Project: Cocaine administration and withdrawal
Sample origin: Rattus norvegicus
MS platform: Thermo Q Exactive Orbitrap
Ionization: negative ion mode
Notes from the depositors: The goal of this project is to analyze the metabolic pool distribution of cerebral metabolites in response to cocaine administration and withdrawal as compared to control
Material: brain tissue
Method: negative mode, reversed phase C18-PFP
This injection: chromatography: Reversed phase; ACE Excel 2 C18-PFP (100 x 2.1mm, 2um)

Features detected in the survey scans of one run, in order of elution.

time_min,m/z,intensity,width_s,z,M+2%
5.38,611.1,7.6e4,2,1,-
5.38,363.0,4.7e4,2,-,-
5.38,377.2,4.6e4,2,-,-
5.38,403.4,4.6e4,2,-,-
5.38,912.2,4.5e4,2,-,-
5.38,890.8,4.1e4,2,-,-
5.38,392.5,3.9e4,2,-,-
5.39,638.4,5.7e4,3,-,-
5.39,725.1,4.3e4,2,1,-
5.40,546.7,2.6e5,2,-,-
5.40,291.2,9.6e4,3,-,-
5.40,809.1,7.9e4,4,-,-
5.40,877.8,4.1e4,2,-,-
5.40,267.3,4.5e6,1,1,2
5.40,608.8,1.6e5,2,-,-
5.40,534.5,6.6e4,2,-,-
5.40,313.1,5.5e4,2,-,-
5.41,329.3,1.2e7,1,1,-
5.41,351.2,1.7e5,3,-,-
5.41,658.5,1.6e5,1,1,-
5.41,874.5,1.3e5,9,-,-
5.41,221.2,9.7e4,1,1,-
5.41,374.7,6.4e4,3,-,-
5.42,522.3,4.8e5,2,1,8
5.42,872.5,1.7e5,4,-,-
5.42,286.5,1.1e5,2,-,-
5.43,305.3,8.2e6,2,1,4
5.43,534.8,1.0e5,2,1,-
5.43,544.4,7.0e4,2,-,-
5.43,317.3,5.5e4,2,-,-
5.43,403.4,4.5e4,3,1,-
5.43,287.5,4.4e4,3,-,-
5.43,480.2,4.2e4,3,-,-
5.43,359.4,4.0e4,3,-,-
5.43,255.2,7.3e7,2,1,2
5.43,510.9,1.1e7,2,1,-
5.43,300.9,9.6e5,2,1,-
5.43,560.8,7.7e5,2,-,-
5.43,597.3,2.4e5,2,1,-
5.43,587.3,1.2e5,2,-,-
5.43,352.4,1.2e5,2,-,-
5.43,346.5,9.1e4,2,-,-
5.43,877.4,6.0e4,5,-,-
5.43,862.2,4.7e4,4,-,-
5.44,459.3,5.9e4,2,-,-
5.44,850.0,4.8e4,2,-,-
5.44,759.6,4.4e4,5,-,-
5.45,473.4,2.4e6,2,1,7
5.45,293.3,1.6e5,2,1,-
5.45,832.1,8.5e4,2,-,-
5.45,537.0,6.2e5,2,1,-
5.45,586.8,1.1e5,4,-,-
5.45,902.3,7.7e4,9,1,-
5.45,439.2,4.7e4,2,-,-
5.45,393.8,4.2e4,2,-,-
5.46,267.3,2.5e5,2,-,-
5.46,498.3,1.4e5,2,1,-
5.46,585.4,6.6e4,2,-,-
5.46,856.7,4.0e4,2,-,-
5.46,549.2,4.0e4,2,-,-
5.47,281.2,9.4e7,2,1,2
5.47,562.9,1.3e7,2,1,6
5.47,562.0,2.2e6,2,-,-
5.47,326.9,1.4e6,2,1,-
5.47,727.8,6.3e4,3,-,-
5.47,758.9,5.1e4,4,-,-
5.47,684.8,4.8e4,2,1,-
5.47,640.4,2.7e5,2,1,7
5.47,613.1,1.7e5,3,1,-
5.47,876.0,1.0e5,3,-,-
5.47,379.1,9.4e4,2,1,-
5.47,928.3,8.2e4,2,-,-
5.47,392.7,7.3e4,2,-,-
5.47,325.4,5.3e4,3,-,-
5.47,745.9,5.3e4,4,-,-
5.47,828.7,4.5e4,4,-,-
5.47,930.5,4.2e4,2,1,-
5.47,661.0,3.9e4,2,-,-
5.48,551.8,8.6e4,3,-,-
5.48,517.5,6.6e4,44,-,-
5.48,667.4,5.8e4,2,-,-
5.49,269.3,3.9e6,2,1,-
5.49,331.3,2.8e6,2,1,6
5.49,248.2,2.0e5,2,1,-
5.49,315.0,4.7e4,4,1,-
5.49,871.2,1.2e5,8,-,-
5.49,833.6,7.9e4,14,-,-
5.49,302.6,6.1e4,2,-,-
5.49,664.6,4.3e4,4,-,-
5.51,205.2,9.4e5,2,1,1
5.51,450.3,1.3e5,2,1,-
5.51,849.3,6.8e4,5,-,-
5.51,894.9,4.7e4,11,-,-
5.51,875.4,1.2e5,46,-,-
5.51,319.3,8.7e4,2,-,-
5.51,807.6,4.0e4,5,-,-
5.52,307.3,8.3e5,2,1,4
5.52,476.4,5.1e4,2,-,-
5.53,885.2,8.1e4,9,-,-
5.53,886.3,7.4e4,4,-,-
5.53,835.3,6.6e4,17,-,-
5.53,857.6,5.6e4,17,-,-
5.53,874.3,2.5e5,47,-,-
5.53,357.3,9.3e4,2,1,-
5.54,860.3,5.7e4,5,-,-
5.55,295.3,6.2e5,2,1,4
5.55,887.2,1.7e5,5,-,-
5.55,834.4,1.5e5,6,-,-
5.55,889.2,5.6e4,8,1,-
5.55,500.3,1.2e5,2,1,-
5.57,475.6,4.4e4,3,-,-
5.57,476.3,3.1e5,2,1,8
5.57,345.3,2.6e5,45,-,-
5.57,634.7,5.3e4,2,-,-
5.57,351.4,5.0e4,2,-,-
5.57,821.7,4.7e4,4,-,-
5.57,309.3,4.1e4,2,-,-
5.58,318.6,2.7e7,2,1,2
5.58,317.6,7.6e6,2,-,-
5.58,637.5,9.1e5,2,-,-
5.58,364.3,3.3e5,2,1,6
5.58,635.6,1.7e5,3,-,-
5.58,363.4,1.0e5,2,-,-
5.58,639.7,9.4e4,2,1,-
5.58,315.6,9.0e4,3,-,-
5.58,913.9,4.4e4,8,-,-
5.59,316.7,7.9e5,2,-,-
5.59,636.7,2.4e5,3,-,-
5.59,664.7,5.9e4,9,-,-
5.59,877.3,5.4e4,8,1,-
5.59,901.5,4.1e4,4,-,-
5.59,662.8,4.0e4,4,-,-
5.59,602.2,2.2e5,2,-,-
5.59,601.5,6.7e4,3,-,-
5.59,616.0,6.1e4,2,1,-
5.60,872.5,1.3e5,12,-,-
5.60,831.7,7.7e4,12,-,-
5.60,618.6,4.7e4,7,-,-
5.60,717.5,4.2e4,3,-,-
5.61,283.3,2.5e7,2,1,2
5.61,566.9,8.0e5,2,-,-
5.61,329.0,2.7e5,2,1,-
5.61,566.1,1.4e5,1,-,-
5.61,845.7,4.2e4,2,-,-
5.62,893.0,4.1e4,4,-,-
5.62,884.4,6.3e4,3,-,-
5.62,957.6,4.1e4,3,-,-
5.62,846.6,4.0e4,4,-,-
5.63,876.3,1.1e5,41,-,-
5.63,847.3,9.9e4,12,-,-
5.64,888.2,1.3e5,38,-,-
5.65,309.3,7.7e5,2,1,5
5.65,644.6,1.5e5,45,-,-
5.65,363.2,5.0e4,2,1,-
5.65,359.4,4.5e4,4,-,-
5.66,478.3,1.5e5,2,1,-
5.66,847.5,8.0e4,2,-,-
5.67,567.9,6.1e4,2,1,-
5.67,554.1,5.7e4,2,1,-
5.67,849.3,5.2e4,38,-,-
5.67,452.3,4.8e4,2,1,-
5.68,297.4,1.1e5,2,-,-
5.68,886.3,6.9e4,7,-,-
5.70,873.3,3.9e5,47,-,-
5.70,847.3,8.5e4,35,-,-
5.71,831.4,4.6e4,5,-,-
5.72,478.4,8.8e5,2,1,5
5.72,645.8,1.4e5,48,-,-
5.72,561.7,4.1e4,3,-,-
5.72,299.3,3.9e4,4,-,-
5.73,297.3,1.3e5,2,1,-
5.73,559.6,7.2e4,17,-,-
5.73,617.8,4.5e4,3,-,-
5.74,846.2,5.0e4,21,-,-
5.74,604.0,4.6e4,2,1,-
5.74,618.2,4.1e4,3,-,-
5.74,831.7,7.0e4,9,-,-
5.76,580.1,6.3e4,2,1,16
5.76,459.5,4.7e4,5,1,-
5.77,594.0,7.2e4,3,1,-
5.77,389.2,2.5e5,2,1,6
5.77,887.2,2.3e5,26,-,-
5.77,301.3,9.6e4,2,1,13
5.77,594.2,5.1e4,3,1,-
5.77,406.9,4.0e4,2,-,-
5.79,889.2,6.4e4,35,-,-
5.79,895.0,5.4e4,17,-,-
5.80,832.3,1.3e5,4,-,-
5.80,848.3,9.0e4,46,-,-
5.81,394.1,5.0e4,3,-,-
5.81,395.0,4.4e4,3,1,-
5.82,277.3,1.8e5,3,1,-
5.82,365.2,8.4e4,3,1,-
5.82,394.7,8.4e4,4,1,-
5.82,350.8,6.8e4,2,-,-
5.82,259.3,5.6e4,2,1,-
5.82,902.3,5.5e4,18,-,-
5.84,821.7,9.9e4,2,-,-
5.85,807.7,6.9e4,9,-,-
5.87,311.4,6.7e5,2,1,4
5.87,894.3,4.7e4,3,-,-
5.87,872.1,6.3e4,7,-,-
5.87,356.9,5.0e4,3,-,-
5.87,892.0,4.8e4,7,-,-
5.88,253.2,2.0e5,2,1,-
5.88,326.9,6.6e4,3,-,-
5.89,370.9,6.1e4,3,1,-
5.90,901.3,4.4e4,37,-,-
5.91,445.4,1.4e5,42,-,-
5.93,822.2,1.7e5,29,-,-
5.93,480.4,3.5e5,2,1,8
5.93,890.2,5.5e4,23,-,-
5.93,415.2,4.4e4,3,1,-
5.95,367.4,5.2e4,4,-,-
5.96,391.2,3.1e5,2,1,6
5.96,303.3,2.8e5,2,1,-
5.96,285.3,2.3e5,2,1,5
5.96,809.4,1.6e5,34,-,-
5.96,377.0,9.6e4,3,1,-
5.96,420.8,9.0e4,3,1,9
5.97,965.2,5.4e4,3,-,-
5.97,891.3,4.9e4,16,-,-
6.00,596.0,1.0e5,2,1,9
6.00,582.1,8.4e4,2,1,10
6.00,810.4,5.8e4,29,-,-
6.00,395.4,3.9e4,3,-,-
6.00,396.9,1.7e5,3,1,11
6.00,846.0,4.8e4,12,-,-
6.01,279.3,5.1e5,2,1,-
6.01,352.8,2.1e5,2,1,7
6.01,396.3,1.5e5,3,-,-
6.03,890.3,4.3e4,4,-,-
6.04,823.2,8.4e4,36,-,-
6.04,620.7,7.1e4,27,-,-
6.05,861.3,6.0e4,18,-,-
6.06,808.3,3.4e5,32,-,-
6.06,417.3,9.1e4,2,1,9
6.06,446.5,6.0e4,19,1,-
6.07,403.4,4.5e4,9,-,-
6.07,890.2,4.3e4,12,-,-
6.08,621.7,4.6e4,16,-,-
6.08,821.3,4.1e4,4,-,-
6.11,759.6,5.9e4,16,1,-
6.11,646.7,3.7e5,46,1,16
6.12,633.7,3.9e4,23,-,-
6.13,409.4,1.6e5,4,1,7
6.14,807.7,5.7e4,5,-,-
6.14,821.6,4.9e4,4,-,-
6.15,872.4,1.1e5,17,-,-
6.16,632.7,7.5e4,25,-,-
6.16,925.1,5.0e4,6,-,-
6.18,892.0,5.6e4,3,-,-
6.19,847.6,7.9e4,6,-,-
6.19,900.2,4.8e4,36,-,-
6.19,824.4,4.3e4,18,-,-
6.20,863.5,5.4e4,4,-,-
6.23,858.4,9.0e4,17,1,-
6.24,848.5,4.1e4,2,-,-
6.27,400.9,4.1e4,4,1,-
6.41,279.1,4.8e4,2,-,-
